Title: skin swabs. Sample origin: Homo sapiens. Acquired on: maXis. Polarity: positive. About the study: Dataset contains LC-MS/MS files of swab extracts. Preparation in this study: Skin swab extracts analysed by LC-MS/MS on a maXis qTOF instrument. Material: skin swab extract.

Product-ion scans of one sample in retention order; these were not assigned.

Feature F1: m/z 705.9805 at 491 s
#|mass/charge|rel. int.
1|100.110|49
2|117.095|38
3|184.054|50
4|184.069|36
5|205.149|38
6|255.239|47
7|271.205|45
8|341.336|39
9|419.221|37
10|463.269|39
11|466.996|38
12|564.357|39
13|664.420|56
14|664.934|82
15|666.910|51
16|673.051|42
17|687.679|57
18|697.483|50
19|703.458|43
20|703.501|95
21|703.904|35
22|705.987|100

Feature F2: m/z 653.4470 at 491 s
#|mass/charge|rel. int.
1|89.058|11
2|117.095|8
3|133.085|100
4|177.110|18
5|188.107|9
6|210.114|11
7|221.135|24
8|232.131|10
9|254.140|14
10|276.154|11
11|298.168|9
12|309.195|10
13|333.192|11
14|336.259|11
15|337.266|10
16|341.342|13
17|358.258|13
18|377.220|23
19|527.298|10
20|527.813|10
21|651.466|18
22|653.440|26

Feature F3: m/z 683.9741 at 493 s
#|mass/charge|rel. int.
1|127.145|51
2|133.085|100
3|177.104|31
4|180.057|29
5|191.123|47
6|229.159|37
7|271.231|29
8|337.248|44
9|353.266|40
10|445.292|46
11|471.763|29
12|476.799|37
13|481.782|33
14|497.391|29
15|583.327|32
16|590.429|30
17|642.433|63
18|646.051|30
19|653.446|34
20|653.936|44
21|668.539|34
22|681.539|46

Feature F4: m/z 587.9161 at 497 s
#|mass/charge|rel. int.
1|85.100|58
2|89.060|100
3|111.117|53
4|112.119|62
5|117.073|51
6|133.082|49
7|162.119|48
8|169.195|54
9|188.096|78
10|289.079|49
11|298.674|49
12|314.246|58
13|339.087|48
14|342.354|48
15|383.115|47
16|446.682|60
17|527.394|62
18|545.853|53
19|555.370|77
20|569.436|65
21|571.833|58
22|584.919|67

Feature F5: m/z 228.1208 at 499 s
#|mass/charge|rel. int.
1|227.091|6
2|227.217|8
3|228.120|100
4|228.269|10

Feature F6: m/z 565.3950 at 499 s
#|mass/charge|rel. int.
1|89.061|40
2|97.106|43
3|112.049|41
4|133.069|33
5|133.087|73
6|147.100|39
7|169.199|41
8|183.211|35
9|210.117|52
10|309.191|32
11|327.340|38
12|330.300|38
13|342.686|50
14|361.190|33
15|417.259|33
16|428.275|38
17|532.355|100
18|561.845|34
19|562.028|37
20|562.847|54
21|563.375|57
22|565.399|41

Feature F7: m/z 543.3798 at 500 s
#|mass/charge|rel. int.
1|117.100|54
2|133.086|82
3|133.106|42
4|155.178|60
5|155.993|41
6|177.113|80
7|191.126|67
8|199.125|48
9|207.038|40
10|228.127|65
11|305.140|44
12|336.254|65
13|354.311|47
14|377.202|50
15|395.069|40
16|417.734|72
17|421.244|43
18|458.752|58
19|510.346|54
20|527.289|54
21|528.309|91
22|540.343|100

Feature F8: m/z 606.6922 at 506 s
#|mass/charge|rel. int.
1|81.030|2
2|89.059|3
3|117.086|3
4|167.029|2
5|218.148|2
6|229.114|3
7|246.058|2
8|259.144|3
9|298.352|2
10|334.760|2
11|338.893|3
12|344.221|2
13|392.182|2
14|397.742|2
15|551.626|2
16|567.892|3
17|575.406|3
18|603.453|2
19|604.420|5
20|604.661|2
21|604.924|4
22|606.691|100

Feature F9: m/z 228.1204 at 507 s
#|mass/charge|rel. int.
1|136.975|5
2|159.936|1
3|185.207|3
4|228.120|100

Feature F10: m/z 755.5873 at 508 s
#|mass/charge|rel. int.
1|97.105|6
2|117.087|8
3|118.098|6
4|133.084|18
5|177.109|9
6|184.074|100
7|205.141|6
8|227.201|6
9|228.116|6
10|385.366|7
11|426.937|7
12|503.290|6
13|503.328|9
14|624.820|6
15|672.543|7
16|706.966|7
17|711.969|8
18|751.530|6
19|752.522|18
20|753.547|7
21|754.059|7
22|755.592|38

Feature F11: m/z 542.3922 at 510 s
#|mass/charge|rel. int.
1|76.078|8
2|81.029|18
3|99.079|12
4|115.109|47
5|116.117|13
6|117.096|21
7|173.152|100
8|174.153|15
9|175.130|11
10|185.133|8
11|213.107|8
12|231.195|63
13|233.172|13
14|243.175|16
15|284.301|10
16|289.238|19
17|290.240|10
18|291.222|8
19|347.280|24
20|369.262|16
21|435.943|8
22|539.893|8

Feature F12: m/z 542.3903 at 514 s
#|mass/charge|rel. int.
1|85.103|28
2|115.114|49
3|117.087|32
4|118.092|22
5|173.152|100
6|175.027|18
7|175.133|22
8|189.165|25
9|196.141|19
10|206.891|20
11|215.153|20
12|272.701|19
13|273.167|20
14|347.281|29
15|374.755|20
16|387.264|22
17|429.282|23
18|477.348|24
19|488.344|19
20|509.441|24
21|539.368|26
22|540.343|21

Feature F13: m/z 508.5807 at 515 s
#|mass/charge|rel. int.
1|96.922|2
2|98.983|3
3|99.114|5
4|133.085|3
5|140.068|3
6|165.165|4
7|169.086|5
8|205.068|2
9|228.122|11
10|255.249|2
11|265.138|3
12|271.319|2
13|284.330|3
14|305.019|3
15|324.148|3
16|344.884|3
17|406.809|3
18|440.835|3
19|471.192|3
20|491.430|14
21|492.413|5
22|508.579|100

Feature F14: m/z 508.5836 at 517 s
#|mass/charge|rel. int.
1|85.096|4
2|99.116|4
3|133.090|3
4|147.104|4
5|226.111|4
6|228.120|12
7|258.819|2
8|298.339|7
9|429.335|3
10|466.998|2
11|471.324|3
12|491.423|3
13|506.571|5
14|508.581|100

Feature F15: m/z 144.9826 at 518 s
#|mass/charge|rel. int.
1|103.954|45
2|119.974|11
3|121.966|100
4|123.966|12
5|131.961|56
6|144.986|77

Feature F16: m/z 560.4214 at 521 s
#|mass/charge|rel. int.
1|99.077|9
2|115.075|31
3|115.111|56
4|115.132|6
5|116.110|6
6|117.090|90
7|147.042|6
8|157.119|6
9|158.115|8
10|173.154|76
11|175.132|100
12|209.121|6
13|228.119|12
14|233.172|33
15|289.232|10
16|290.722|7
17|291.207|12
18|349.254|11
19|390.991|6
20|408.298|8
21|465.346|6
22|542.386|6

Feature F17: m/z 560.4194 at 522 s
#|mass/charge|rel. int.
1|101.094|5
2|115.075|10
3|115.113|46
4|116.112|8
5|117.089|100
6|118.095|9
7|131.104|5
8|173.106|5
9|173.153|52
10|174.158|7
11|175.130|49
12|176.131|5
13|228.125|9
14|231.199|9
15|233.173|29
16|290.249|6
17|291.227|8
18|407.293|6
19|455.007|5
20|486.347|5
21|545.428|4
22|558.022|5

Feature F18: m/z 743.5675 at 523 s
#|mass/charge|rel. int.
1|115.076|4
2|127.147|4
3|128.150|4
4|135.081|4
5|163.110|4
6|175.109|5
7|176.136|5
8|177.126|6
9|193.117|4
10|251.162|4
11|252.168|4
12|261.221|100
13|262.222|25
14|263.233|4
15|291.213|4
16|309.198|5
17|319.261|50
18|320.264|7
19|377.298|4
20|378.309|5
21|493.390|5
22|743.565|19

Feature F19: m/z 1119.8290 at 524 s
#|mass/charge|rel. int.
1|101.094|15
2|115.110|18
3|173.153|100
4|229.147|17
5|231.160|29
6|231.194|40
7|249.198|24
8|289.231|18
9|290.237|15
10|348.257|13
11|401.728|14
12|405.322|13
13|539.414|15
14|570.519|13
15|581.424|14
16|582.433|13
17|599.147|12
18|836.818|14
19|841.498|17
20|897.659|14
21|946.727|12
22|1022.348|13

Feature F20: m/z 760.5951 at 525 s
#|mass/charge|rel. int.
1|115.109|15
2|157.120|10
3|175.132|10
4|184.073|100
5|185.075|11
6|186.072|7
7|228.119|12
8|233.174|7
9|261.218|56
10|262.233|10
11|288.083|8
12|319.263|11
13|421.007|8
14|493.388|7
15|551.442|9
16|661.478|8
17|679.455|8
18|743.562|10
19|744.611|8
20|758.497|9
21|758.562|43
22|760.586|79

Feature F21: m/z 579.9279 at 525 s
#|mass/charge|rel. int.
1|77.035|24
2|115.125|40
3|173.149|100
4|175.161|25
5|195.071|35
6|212.175|31
7|214.159|32
8|221.155|32
9|228.128|40
10|268.055|27
11|269.166|30
12|297.075|27
13|299.304|34
14|314.969|33
15|347.290|30
16|359.198|24
17|463.414|27
18|504.324|25
19|505.340|23
20|536.337|30
21|558.869|24
22|564.371|23

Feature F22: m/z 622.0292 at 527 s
#|mass/charge|rel. int.
1|101.095|8
2|115.075|8
3|115.100|9
4|176.043|6
5|228.116|14
6|229.922|7
7|264.269|8
8|286.285|7
9|301.130|8
10|304.188|10
11|391.311|8
12|413.269|6
13|413.979|9
14|448.985|7
15|494.345|9
16|532.341|7
17|540.021|11
18|604.628|6
19|619.381|8
20|619.538|7
21|620.062|6
22|622.026|100

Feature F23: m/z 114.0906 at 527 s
#|mass/charge|rel. int.
1|114.090|100
2|114.125|11
3|114.170|3

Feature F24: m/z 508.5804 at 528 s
#|mass/charge|rel. int.
1|98.985|5
2|171.137|3
3|172.049|3
4|182.877|2
5|222.949|3
6|232.043|4
7|234.004|3
8|244.222|4
9|256.300|4
10|272.255|3
11|279.826|2
12|291.051|2
13|294.143|2
14|306.821|4
15|333.285|2
16|335.251|3
17|369.280|2
18|426.882|3
19|477.733|4
20|508.577|100

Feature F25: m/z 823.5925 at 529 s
#|mass/charge|rel. int.
1|240.122|2
2|262.265|3
3|284.193|2
4|290.226|2
5|429.275|3
6|503.316|6
7|545.356|3
8|560.527|2
9|561.367|2
10|587.571|2
11|613.387|2
12|717.496|2
13|765.529|3
14|792.904|3
15|803.504|2
16|819.605|5
17|820.619|6
18|821.029|3
19|821.560|3
20|821.637|4
21|821.990|2
22|823.589|100

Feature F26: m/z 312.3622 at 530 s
#|mass/charge|rel. int.
1|151.977|11
2|255.047|8
3|310.303|7
4|312.361|100

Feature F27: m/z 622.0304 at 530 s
#|mass/charge|rel. int.
1|157.118|9
2|228.128|10
3|229.124|16
4|268.954|9
5|269.935|14
6|284.037|11
7|285.274|11
8|289.975|11
9|313.002|8
10|334.980|10
11|393.962|20
12|399.001|9
13|418.982|11
14|439.303|13
15|477.990|12
16|478.984|9
17|536.005|8
18|541.013|15
19|592.369|15
20|618.439|18
21|619.419|11
22|622.036|100

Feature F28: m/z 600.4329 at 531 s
#|mass/charge|rel. int.
1|81.030|43
2|115.109|47
3|116.114|24
4|117.090|50
5|139.069|16
6|173.153|100
7|174.158|23
8|214.153|19
9|228.117|36
10|231.192|23
11|233.173|18
12|243.176|33
13|259.193|17
14|272.201|42
15|273.170|16
16|307.262|19
17|347.280|25
18|369.264|32
19|429.275|14
20|433.254|19
21|447.299|17
22|543.380|18

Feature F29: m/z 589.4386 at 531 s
#|mass/charge|rel. int.
1|87.045|24
2|98.982|20
3|99.079|18
4|115.108|46
5|117.090|91
6|133.059|28
7|173.139|18
8|173.151|17
9|175.132|100
10|201.144|15
11|206.140|18
12|228.120|25
13|229.177|17
14|231.193|29
15|233.175|46
16|262.836|18
17|291.226|26
18|349.262|37
19|351.305|22
20|419.250|17
21|463.860|20
22|587.547|15

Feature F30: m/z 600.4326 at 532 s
#|mass/charge|rel. int.
1|81.032|39
2|82.034|12
3|101.099|19
4|115.110|100
5|116.114|16
6|117.092|16
7|173.153|66
8|175.134|19
9|214.157|66
10|228.120|25
11|231.194|30
12|233.175|29
13|243.175|32
14|272.198|17
15|339.245|9
16|347.273|28
17|371.239|11
18|407.310|10
19|429.283|10
20|445.323|12
21|487.313|13
22|544.396|9

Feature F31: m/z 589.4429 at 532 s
#|mass/charge|rel. int.
1|81.084|6
2|100.081|6
3|101.098|6
4|115.061|7
5|115.111|40
6|117.090|100
7|117.121|5
8|118.092|5
9|166.125|6
10|173.151|36
11|175.132|47
12|177.141|5
13|191.124|6
14|228.122|6
15|233.171|22
16|234.167|5
17|291.213|12
18|292.228|5
19|293.221|6
20|368.263|6
21|587.408|5
22|587.543|7

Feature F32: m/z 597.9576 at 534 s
#|mass/charge|rel. int.
1|81.030|18
2|115.111|78
3|116.116|10
4|117.090|36
5|173.155|100
6|174.156|15
7|175.132|15
8|185.132|26
9|214.154|16
10|231.194|34
11|233.171|43
12|243.179|15
13|269.720|12
14|272.193|15
15|289.238|12
16|347.277|33
17|371.239|16
18|429.275|18
19|485.345|14
20|487.318|18
21|503.353|14
22|543.389|12

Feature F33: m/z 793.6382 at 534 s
#|mass/charge|rel. int.
1|118.089|5
2|145.121|100
3|145.145|6
4|146.116|7
5|175.133|6
6|205.143|5
7|217.180|16
8|228.118|9
9|233.170|4
10|289.093|6
11|289.238|12
12|361.287|5
13|407.302|4
14|433.357|5
15|493.304|5
16|502.114|6
17|649.520|5
18|661.918|6
19|726.493|5
20|727.489|5
21|790.572|7
22|790.996|8

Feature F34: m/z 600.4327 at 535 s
#|mass/charge|rel. int.
1|81.031|24
2|115.112|93
3|116.113|23
4|117.089|20
5|173.153|100
6|185.135|20
7|228.118|23
8|229.119|15
9|231.199|25
10|233.175|22
11|234.180|15
12|243.175|17
13|272.201|15
14|289.237|17
15|291.221|12
16|347.278|20
17|371.240|20
18|388.280|12
19|485.331|12
20|503.355|19
21|543.383|26
22|559.383|14

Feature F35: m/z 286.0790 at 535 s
#|mass/charge|rel. int.
1|80.945|13
2|118.965|20
3|185.986|12
4|194.866|5
5|216.002|9
6|222.020|10
7|226.215|18
8|228.124|100
9|230.854|4
10|243.880|19
11|261.897|17
12|279.899|15
13|284.292|25
14|284.329|14

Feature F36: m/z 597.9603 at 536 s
#|mass/charge|rel. int.
1|101.097|20
2|115.114|54
3|116.104|16
4|117.089|22
5|159.190|17
6|173.152|100
7|185.146|15
8|228.120|59
9|231.199|45
10|232.196|23
11|241.205|15
12|243.173|22
13|272.178|15
14|299.057|15
15|369.263|15
16|370.256|22
17|429.286|20
18|445.305|20
19|573.410|15
20|595.463|18
21|595.495|19
22|596.405|26

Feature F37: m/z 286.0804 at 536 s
#|mass/charge|rel. int.
1|174.859|13
2|181.062|13
3|187.106|8
4|204.870|9
5|228.088|9
6|228.122|100
7|230.880|9
8|233.900|26
9|234.907|6
10|246.158|7
11|269.974|14
12|270.041|17
13|284.287|15
14|284.333|11

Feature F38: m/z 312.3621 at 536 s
#|mass/charge|rel. int.
1|138.126|8
2|165.066|6
3|170.160|4
4|226.176|8
5|296.115|7
6|310.308|10
7|312.362|100

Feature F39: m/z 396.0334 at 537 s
#|mass/charge|rel. int.
1|221.194|11
2|225.882|11
3|228.122|100
4|349.098|11
5|354.895|11
6|372.213|9
7|380.725|4
8|393.305|9
9|394.208|13

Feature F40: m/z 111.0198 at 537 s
#|mass/charge|rel. int.
1|97.132|17
2|100.010|87
3|111.018|100

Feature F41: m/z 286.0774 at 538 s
#|mass/charge|rel. int.
1|126.969|15
2|157.097|18
3|211.219|5
4|212.177|6
5|214.219|29
6|215.143|17
7|215.891|6
8|226.211|23
9|228.120|100
10|240.224|18
11|242.089|19
12|269.097|16
13|284.295|19

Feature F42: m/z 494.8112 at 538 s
#|mass/charge|rel. int.
1|98.982|20
2|226.097|23
3|228.116|100
4|229.127|25
5|229.788|20
6|251.041|20
7|270.312|22
8|272.804|20
9|274.805|24
10|289.085|22
11|294.931|22
12|316.794|29
13|318.793|50
14|326.377|26
15|399.809|24
16|404.823|22
17|429.273|19
18|454.776|19
19|461.462|22
20|471.797|21
21|479.385|26
22|489.807|39

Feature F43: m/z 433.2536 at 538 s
#|mass/charge|rel. int.
1|98.985|12
2|101.077|9
3|149.022|7
4|193.053|8
5|203.947|9
6|208.094|7
7|228.074|6
8|228.119|100
9|228.162|8
10|230.127|4
11|231.926|6
12|275.163|9
13|310.277|8
14|349.129|10
15|368.266|6
16|377.205|6
17|431.263|3

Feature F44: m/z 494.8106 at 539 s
#|mass/charge|rel. int.
1|98.982|49
2|128.873|27
3|190.901|23
4|228.122|70
5|230.138|21
6|290.801|19
7|291.807|21
8|292.186|20
9|299.345|23
10|318.784|19
11|321.761|22
12|326.848|25
13|337.816|19
14|361.787|20
15|407.793|21
16|409.813|19
17|453.786|39
18|464.343|24
19|465.785|26
20|489.810|100
21|492.812|22
22|493.225|21

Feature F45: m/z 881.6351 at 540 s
#|mass/charge|rel. int.
1|115.071|1
2|143.123|2
3|158.093|2
4|227.207|2
5|228.120|4
6|271.165|1
7|313.195|1
8|401.983|2
9|465.337|1
10|503.317|3
11|573.292|2
12|667.151|2
13|689.419|2
14|769.910|1
15|795.544|2
16|877.584|1
17|877.657|5
18|877.703|1
19|878.671|4
20|878.901|2
21|879.646|3
22|881.634|100

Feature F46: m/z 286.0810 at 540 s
#|mass/charge|rel. int.
1|82.946|11
2|127.039|10
3|171.997|11
4|184.971|14
5|213.870|11
6|217.880|9
7|225.077|7
8|228.121|100
9|239.009|11
10|243.145|19
11|243.885|14
12|256.915|11
13|258.168|14
14|259.102|15
15|261.892|32
16|263.891|21
17|279.904|7
18|284.331|20

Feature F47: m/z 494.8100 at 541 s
#|mass/charge|rel. int.
1|98.981|63
2|102.074|38
3|172.871|33
4|195.057|49
5|228.122|94
6|229.128|30
7|247.816|30
8|253.045|51
9|272.807|37
10|288.073|44
11|320.813|26
12|323.256|28
13|353.174|54
14|413.086|38
15|428.817|28
16|444.811|29
17|447.344|27
18|453.780|32
19|465.784|57
20|471.793|100
21|489.806|89
22|492.545|29

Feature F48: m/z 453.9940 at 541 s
#|mass/charge|rel. int.
1|107.980|14
2|148.083|20
3|153.050|10
4|209.917|11
5|215.195|12
6|228.122|100
7|284.810|9
8|286.081|21
9|288.078|13
10|316.761|8
11|366.878|9
12|379.238|14
13|387.928|11
14|435.325|8
15|452.181|9

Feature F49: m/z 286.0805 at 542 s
#|mass/charge|rel. int.
1|151.141|17
2|192.879|12
3|210.109|9
4|228.120|100
5|228.152|13
6|229.127|25
7|230.134|11
8|233.905|38
9|244.885|17
10|249.246|18
11|261.870|6
12|262.905|10
13|263.900|26
14|267.969|10

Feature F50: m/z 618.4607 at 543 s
#|mass/charge|rel. int.
1|115.073|19
2|115.110|86
3|116.116|9
4|117.092|100
5|117.116|8
6|118.092|11
7|159.138|8
8|166.122|10
9|173.154|61
10|174.150|8
11|175.132|46
12|231.155|8
13|232.176|8
14|233.174|43
15|249.219|8
16|275.018|9
17|291.217|35
18|292.219|15
19|315.001|8
20|425.311|8
21|465.334|10
22|483.344|13

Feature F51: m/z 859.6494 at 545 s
#|mass/charge|rel. int.
1|116.079|10
2|117.094|8
3|121.065|11
4|131.072|13
5|175.127|12
6|176.115|12
7|189.129|10
8|193.119|12
9|251.161|10
10|260.206|12
11|261.221|100
12|262.226|29
13|319.262|55
14|343.304|8
15|361.734|8
16|367.111|10
17|456.308|9
18|494.378|8
19|688.709|10
20|704.811|10
21|737.501|11
22|857.550|11

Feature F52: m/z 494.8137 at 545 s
#|mass/charge|rel. int.
1|172.861|35
2|179.179|46
3|228.121|100
4|229.114|43
5|238.126|31
6|273.803|63
7|286.803|53
8|291.801|42
9|300.035|43
10|318.790|34
11|319.797|48
12|336.808|31
13|363.779|32
14|395.288|37
15|415.797|30
16|435.374|48
17|452.969|33
18|453.788|42
19|454.794|53
20|472.801|42
21|489.803|65
22|492.555|70

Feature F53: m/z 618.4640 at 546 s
#|mass/charge|rel. int.
1|115.111|84
2|116.113|7
3|117.090|100
4|118.095|13
5|158.114|8
6|173.111|7
7|173.155|66
8|173.198|7
9|174.149|7
10|175.131|76
11|175.156|11
12|176.134|10
13|231.196|31
14|233.174|53
15|244.107|7
16|244.986|8
17|259.122|8
18|273.205|9
19|291.212|20
20|407.298|8
21|425.313|22
22|483.356|7

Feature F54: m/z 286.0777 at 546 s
#|mass/charge|rel. int.
1|186.117|5
2|193.867|5
3|228.119|100
4|243.887|10
5|262.866|8
6|284.333|10
7|286.081|8

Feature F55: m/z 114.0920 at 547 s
#|mass/charge|rel. int.
1|114.056|15
2|114.090|100
3|114.139|3

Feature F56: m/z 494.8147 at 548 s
#|mass/charge|rel. int.
1|201.816|28
2|228.119|100
3|229.120|31
4|287.083|25
5|288.057|23
6|307.798|30
7|309.815|25
8|320.799|28
9|325.057|23
10|325.845|23
11|360.809|22
12|361.325|23
13|363.790|29
14|381.793|24
15|408.781|29
16|411.050|24
17|447.090|22
18|453.791|30
19|471.788|25
20|472.269|33
21|489.807|63
22|490.809|44

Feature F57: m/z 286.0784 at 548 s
#|mass/charge|rel. int.
1|222.865|6
2|227.117|6
3|228.119|100
4|229.094|6
5|229.126|12
6|230.881|9
7|243.875|8
8|244.149|15
9|245.881|23
10|247.854|13
11|260.025|7
12|270.040|9
13|281.892|7
14|284.301|7
15|284.329|16

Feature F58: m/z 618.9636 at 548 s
#|mass/charge|rel. int.
1|101.095|20
2|115.111|57
3|116.114|27
4|117.088|68
5|118.098|27
6|133.082|22
7|173.156|84
8|175.132|100
9|226.917|27
10|228.122|31
11|233.183|23
12|235.202|26
13|239.149|24
14|266.180|34
15|291.212|32
16|292.228|29
17|349.249|43
18|366.295|28
19|377.218|23
20|465.347|24
21|515.352|27
22|565.824|23

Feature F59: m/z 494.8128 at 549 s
#|mass/charge|rel. int.
1|127.142|32
2|152.807|51
3|228.119|100
4|229.122|42
5|242.839|45
6|287.092|40
7|288.070|62
8|294.029|45
9|308.038|40
10|318.793|71
11|335.859|39
12|353.806|40
13|406.789|65
14|408.866|39
15|424.337|44
16|436.355|39
17|443.977|40
18|453.784|34
19|463.968|33
20|471.810|64
21|488.804|46
22|489.796|80

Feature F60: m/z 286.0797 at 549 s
#|mass/charge|rel. int.
1|80.945|12
2|202.865|15
3|208.027|5
4|210.105|11
5|215.889|10
6|228.119|100
7|229.117|6
8|233.897|14
9|238.873|14
10|251.911|11
11|261.880|13
12|263.890|13
13|267.268|9
14|270.054|11
15|284.320|20
16|286.080|12
